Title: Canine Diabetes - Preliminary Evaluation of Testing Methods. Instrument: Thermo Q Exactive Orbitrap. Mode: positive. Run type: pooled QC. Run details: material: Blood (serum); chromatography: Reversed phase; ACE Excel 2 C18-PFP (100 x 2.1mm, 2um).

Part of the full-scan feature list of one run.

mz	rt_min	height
483.3712	11.90	1.2e5
487.3230	11.91	1.1e5
92.5031	11.91	1.1e5
482.3676	11.91	4.4e5
193.9731	11.91	1.6e5
465.3412	11.92	1.3e5
264.1925	11.92	1.1e5
73.5315	11.93	1.5e5
91.5044	11.93	7.4e5
367.3307	11.93	1.4e5
82.5371	11.94	2.2e5
92.5030	11.95	1.1e5
89.0081	11.95	3.5e5
216.1225	11.96	3.5e5
134.0445	11.96	3.2e5
260.1121	11.96	2.9e5
95.0438	11.96	2.8e5
178.0342	11.96	2.0e5
139.1115	11.96	1.1e5
190.5595	11.96	1.1e5
73.5316	11.97	1.1e5
169.1583	11.97	2.6e5
89.0081	11.98	3.3e5
82.0221	12.00	4.2e5
83.5167	12.00	1.5e5
92.5031	12.00	1.1e5
70.0124	12.00	4.4e5
111.0510	12.01	1.3e5
73.5316	12.01	1.3e5
83.5168	12.01	1.6e5
89.0081	12.02	3.7e5
73.5316	12.03	1.2e5
82.0221	12.03	4.7e5
91.0084	12.03	1.6e5
88.5089	12.03	1.1e5
296.2551	12.04	1.8e5
92.5032	12.06	1.2e5
70.0124	12.06	4.2e5
102.0614	12.06	2.3e5
89.0081	12.06	3.7e5
73.5316	12.07	1.3e5
110.9896	12.07	1.3e5
185.1531	12.08	3.8e5
91.5044	12.09	8.1e5
83.5168	12.09	1.7e5
70.0124	12.09	4.4e5
209.1893	12.09	1.7e5
197.1894	12.09	1.1e5
111.0514	12.09	1.3e5
92.5031	12.09	1.2e5
230.2472	12.10	7.9e5
102.0611	12.10	2.3e5
181.0855	12.10	1.4e5
219.1374	12.10	1.1e5
82.0220	12.10	4.2e5
89.0081	12.10	3.7e5
231.2506	12.11	1.2e5
262.1430	12.11	5.4e5
219.6063	12.11	1.7e5
88.5089	12.12	1.1e5
199.0932	12.12	1.0e5
254.2106	12.12	1.2e5
328.2108	12.12	1.2e5
276.1927	12.12	1.6e5
95.0437	12.13	2.4e5
110.9896	12.14	1.3e5
89.0081	12.14	3.9e5
70.0124	12.15	4.2e5
102.0609	12.16	2.3e5
111.0508	12.16	1.4e5
74.0600	12.16	5.3e5
83.5168	12.17	1.7e5
82.0221	12.17	4.3e5
216.0957	12.17	4.0e5
333.1662	12.17	2.4e5
186.2212	12.18	3.8e5
290.2680	12.18	1.7e5
171.1375	12.18	7.7e5
209.1531	12.18	3.4e5
153.1270	12.19	2.1e5
89.0081	12.20	3.7e5
227.1999	12.20	2.2e5
135.0801	12.20	1.1e5
82.0221	12.20	4.2e5
92.5031	12.20	1.2e5
309.1684	12.22	1.4e5
102.0058	12.22	2.3e5
91.0084	12.22	1.7e5
110.9884	12.22	1.4e5
83.5168	12.23	1.4e5
73.5316	12.23	1.3e5
89.0081	12.23	4.1e5
92.5030	12.23	1.3e5
83.5167	12.24	1.6e5
82.0221	12.25	4.3e5
70.0124	12.25	3.7e5
373.2934	12.26	1.0e5
376.2009	12.26	2.2e5
88.5089	12.26	1.2e5
70.0124	12.26	3.3e5
83.5168	12.26	1.5e5
110.9897	12.27	1.5e5
102.0074	12.28	2.2e5
523.3831	12.28	1.0e5
92.5031	12.29	1.3e5
90.0086	12.30	1.2e5
540.4095	12.30	3.3e5
89.0081	12.30	4.6e5
92.5030	12.30	1.2e5
111.0516	12.31	1.4e5
73.5316	12.31	1.3e5
82.0221	12.32	4.4e5
70.0124	12.32	4.4e5
83.5168	12.32	1.6e5
102.0064	12.32	2.3e5
89.0081	12.32	4.2e5
97.5144	12.33	2.2e5
373.2937	12.33	1.8e5
77.9985	12.33	1.3e5
391.3041	12.33	2.1e5
413.2867	12.33	1.9e5
91.0083	12.33	1.8e5
92.5031	12.33	1.2e5
235.6423	12.33	1.6e5
73.5316	12.34	1.4e5
183.1740	12.34	2.3e5
189.6064	12.35	1.4e5
129.1272	12.35	7.6e5
70.0124	12.35	3.9e5
82.0221	12.36	3.7e5
111.1164	12.36	2.0e5
83.5168	12.36	1.7e5
327.0070	12.36	2.6e5
92.5031	12.37	1.4e5
70.0124	12.37	3.1e5
73.5316	12.38	1.4e5
88.5088	12.39	1.1e5
70.0124	12.39	3.5e5
91.0274	12.40	4.6e5
83.5168	12.40	1.3e5
177.0542	12.40	7.1e5
223.0958	12.40	6.8e5
89.0081	12.40	4.4e5
149.0229	12.41	2.0e5
92.5031	12.41	1.5e5
111.0513	12.41	1.4e5
70.9910	12.41	1.1e5
359.2391	12.41	2.5e5
163.1325	12.41	1.8e5
272.2576	12.42	2.2e5
88.5089	12.42	1.3e5
89.0081	12.43	4.5e5
70.0124	12.43	3.2e5
111.0507	12.44	1.7e5
288.2889	12.45	1.5e5
92.5031	12.45	1.3e5
191.1425	12.45	1.3e5
99.0138	12.46	2.2e5
89.0081	12.46	4.4e5
70.0124	12.46	3.4e5
213.1479	12.46	1.7e5
83.5168	12.46	1.4e5
70.0124	12.47	3.6e5
91.0083	12.47	1.9e5
82.0221	12.48	4.0e5
89.0081	12.49	4.6e5
83.5167	12.49	1.5e5
70.0124	12.50	3.4e5
92.5031	12.50	1.7e5
183.1374	12.50	1.2e5
102.0059	12.51	2.2e5
311.1843	12.51	1.7e5
70.0124	12.52	3.1e5
83.5167	12.52	1.4e5
91.0081	12.52	1.8e5
89.0080	12.52	5.1e5
278.2082	12.52	4.0e5
200.2004	12.52	1.4e5
256.2261	12.53	4.4e5
376.2581	12.53	1.1e5
393.2845	12.53	1.9e5
398.2400	12.53	1.4e5
92.5031	12.54	1.5e5
211.1687	12.54	1.3e5
89.0081	12.56	5.2e5
82.0220	12.56	3.6e5
83.5168	12.56	1.5e5
102.0060	12.56	2.2e5
91.0083	12.56	2.0e5
88.5088	12.56	1.5e5
189.6063	12.56	1.8e5
199.1687	12.57	8.7e5
209.1530	12.57	8.4e5
217.1792	12.57	2.5e5
111.1164	12.57	4.5e5
70.0124	12.57	3.4e5
193.1218	12.57	2.5e5
102.0608	12.58	2.0e5
111.0511	12.58	1.8e5
200.1720	12.58	1.3e5
73.5316	12.58	1.1e5
92.5031	12.60	1.4e5
90.0085	12.60	1.3e5
73.5316	12.60	1.2e5
102.0633	12.60	1.1e5
91.0083	12.61	2.2e5
70.0124	12.61	3.2e5
70.9909	12.61	1.1e5
88.5088	12.62	1.5e5
89.0081	12.63	5.6e5
82.0221	12.63	3.6e5
83.5168	12.63	1.3e5
70.0124	12.63	2.9e5
99.0137	12.63	2.2e5
598.4515	12.65	1.6e5
311.1254	12.65	1.4e5
73.5315	12.65	1.1e5
77.9985	12.66	1.2e5
89.0080	12.66	5.2e5
82.0221	12.66	3.5e5
92.5031	12.66	1.8e5
288.2888	12.66	1.3e5
73.5316	12.67	1.1e5
290.2080	12.67	3.0e5
268.2262	12.67	2.7e5
77.9985	12.67	1.3e5
217.1036	12.68	2.5e5
88.5088	12.68	1.4e5
100.0326	12.68	1.1e5
219.1374	12.69	1.2e5
281.2465	12.69	1.0e5
299.2571	12.69	2.0e5
111.0537	12.69	1.1e5
236.2211	12.70	1.9e5
317.2674	12.70	1.2e5
241.1774	12.70	1.0e5
219.1947	12.71	2.3e5
91.0084	12.71	2.1e5
83.5167	12.71	1.5e5
88.5088	12.72	1.3e5
172.9560	12.72	1.0e5
89.0081	12.73	5.4e5
70.0124	12.73	3.0e5
92.5031	12.73	1.8e5
111.0508	12.73	1.9e5
77.9985	12.74	1.3e5
74.0600	12.74	3.6e5
70.0124	12.75	2.8e5
228.6114	12.76	1.9e5
433.1620	12.76	1.3e5
225.1478	12.76	1.2e5
89.0081	12.77	4.8e5
437.1922	12.77	3.6e5
415.2110	12.77	1.5e5
187.5843	12.77	1.2e5
432.2368	12.77	1.0e5
70.0124	12.77	2.9e5
197.1530	12.77	2.0e5
299.2571	12.77	3.7e5
281.2466	12.77	2.6e5
219.1373	12.78	2.3e5
102.0070	12.78	1.7e5
228.1236	12.78	1.7e5
89.0080	12.79	4.9e5
92.5031	12.79	1.8e5
197.5363	12.79	4.3e5
219.1738	12.80	1.6e5
89.0081	12.80	5.2e5
218.0496	12.80	1.6e5
91.0084	12.80	2.4e5
92.5031	12.80	1.9e5
183.1740	12.80	1.4e5
88.5089	12.80	1.3e5
90.0085	12.81	1.5e5
73.5316	12.81	1.3e5
111.0540	12.81	1.1e5
88.5088	12.82	1.1e5
89.0081	12.82	5.6e5
214.2523	12.83	1.5e5
77.9985	12.84	1.5e5
110.9901	12.84	2.1e5
99.0137	12.84	2.4e5
91.0083	12.85	2.4e5
227.1999	12.85	2.2e5
92.5031	12.85	2.1e5
249.1818	12.85	1.9e5
82.0221	12.86	3.1e5
131.5518	12.86	1.2e5
92.0063	12.87	1.1e5
89.0081	12.87	5.9e5
88.5088	12.87	1.2e5
70.0124	12.88	2.6e5
91.0083	12.88	2.4e5
227.1633	12.88	1.0e5
251.1633	12.89	2.5e5
70.9910	12.89	1.3e5
299.2184	12.90	3.3e5
277.2365	12.90	2.0e5
294.2630	12.90	2.5e5
88.5088	12.90	1.3e5
70.0124	12.91	2.7e5
528.4095	12.92	1.6e5
88.5089	12.93	1.3e5
92.5031	12.94	2.4e5
265.1790	12.94	1.6e5
228.1236	12.95	8.3e5
229.1211	12.95	3.0e5
227.1235	12.95	2.9e5
281.2466	12.95	9.1e5
317.2676	12.95	8.0e5
198.6236	12.95	1.4e5
255.1922	12.96	5.8e5
185.1531	12.96	3.4e5
339.2495	12.96	2.3e5
263.2360	12.96	1.2e5
226.6249	12.96	1.1e5
233.2103	12.96	2.9e5
484.3833	12.96	2.6e5
88.5088	12.96	1.3e5
131.5517	12.96	1.1e5
89.0081	12.97	6.3e5
97.5144	12.97	2.8e5
111.0538	12.97	1.5e5
99.0138	12.98	2.4e5
70.0124	12.98	2.5e5
83.5168	12.99	1.3e5
233.1893	13.00	5.0e5
291.2519	13.00	1.3e5
91.0083	13.00	2.4e5
110.9885	13.00	2.3e5
440.3572	13.00	3.7e5
313.2340	13.00	2.9e5
88.5088	13.00	1.6e5
130.5330	13.01	2.0e5
445.3122	13.01	1.2e5
266.9371	13.01	1.1e5
250.1178	13.01	5.7e5
92.5031	13.01	2.2e5
89.0081	13.02	5.8e5
91.0084	13.02	2.6e5
70.9910	13.02	1.4e5
259.1896	13.03	4.7e5
70.0124	13.05	2.2e5
379.3039	13.05	1.1e5
396.3309	13.06	5.0e5
197.1895	13.06	2.9e5
401.2863	13.06	2.6e5
77.9985	13.06	1.3e5
88.5089	13.06	1.6e5
162.0757	13.07	1.5e5
70.0124	13.09	2.2e5
89.0081	13.11	6.3e5
91.0084	13.11	2.8e5
335.2780	13.11	2.7e5
88.5089	13.11	1.7e5
357.2600	13.11	3.1e5
352.3047	13.11	5.5e5
217.1217	13.12	1.4e5
197.1531	13.13	2.7e5
89.0081	13.14	6.1e5
208.0982	13.14	1.3e5
295.1895	13.14	5.0e5
291.2521	13.14	2.8e5
313.2340	13.15	5.5e5
308.2785	13.15	4.0e5
70.9910	13.15	1.5e5
484.3834	13.15	1.3e5
91.0083	13.15	2.7e5
70.0124	13.15	2.5e5
110.9889	13.15	2.3e5
70.9909	13.16	1.3e5
102.0079	13.16	1.3e5
111.0539	13.16	1.2e5
89.0081	13.16	6.0e5
83.5168	13.16	1.1e5
228.2679	13.16	6.7e5
88.5088	13.17	1.4e5
77.9985	13.17	1.4e5
92.5031	13.18	2.4e5
70.9909	13.18	1.3e5
440.3572	13.19	2.2e5
229.2713	13.19	1.1e5
102.0611	13.20	1.4e5
269.2081	13.21	2.9e5
70.9910	13.21	1.3e5
199.1687	13.22	5.7e5
247.2259	13.22	1.5e5
91.0083	13.22	2.8e5
99.0138	13.24	2.3e5
91.0083	13.24	2.9e5
70.9909	13.24	1.4e5
178.9902	13.24	1.0e5
89.0081	13.25	6.5e5
92.5031	13.25	2.5e5
396.3309	13.25	2.9e5
401.2862	13.25	1.3e5
97.5144	13.25	2.8e5
88.5088	13.25	1.3e5
153.9929	13.26	1.2e5
91.0054	13.26	1.1e5
